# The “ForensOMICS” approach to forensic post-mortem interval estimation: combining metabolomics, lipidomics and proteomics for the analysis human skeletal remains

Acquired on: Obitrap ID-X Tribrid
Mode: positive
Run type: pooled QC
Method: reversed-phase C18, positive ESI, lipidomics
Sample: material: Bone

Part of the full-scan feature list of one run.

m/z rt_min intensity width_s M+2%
742.5085 2.33 6.3e5 6 -
639.4556 2.33 5.1e5 5 -
641.7764 2.33 3.9e5 7 -
600.4672 2.34 1.9e6 7 -
515.5503 2.34 1.5e6 5 -
507.2709 2.34 1.1e6 4 -
561.3958 2.34 9.2e5 2 -
788.6080 2.34 7.5e5 7 -
410.3628 2.34 7.5e5 5 -
642.4926 2.34 7.3e5 17 -
575.4122 2.34 6.7e5 5 -
619.4380 2.34 6.5e5 5 -
597.7501 2.34 6.5e5 6 -
888.1087 2.34 6.4e5 5 -
627.1006 2.34 6.2e5 6 -
605.4222 2.34 6.2e5 4 -
446.1203 2.34 5.7e5 5 -
910.1221 2.34 5.5e5 7 -
793.5623 2.34 5.4e5 3 -
664.3929 2.34 5.0e5 6 -
612.7601 2.34 5.0e5 7 -
814.5733 2.34 4.8e5 6 -
583.7431 2.34 4.7e5 7 -
637.4397 2.34 4.6e5 5 -
365.3528 2.34 4.5e5 5 -
364.3208 2.34 4.4e5 9 -
576.4952 2.34 3.9e5 5 -
803.5044 2.34 3.8e5 3 -
577.3689 2.34 3.7e5 12 -
510.1863 2.34 3.7e5 4 -
480.1567 2.35 3.8e5 5 -
371.1013 2.36 1.1e6 5 18
583.0746 2.36 8.7e5 5 -
843.5815 2.37 1.7e6 5 -
508.1877 2.37 1.4e6 5 -
400.3420 2.37 1.2e6 5 -
865.5939 2.37 1.1e6 5 -
568.3993 2.37 9.9e5 5 -
620.3664 2.37 9.8e5 3 19
887.6079 2.37 7.3e5 7 -
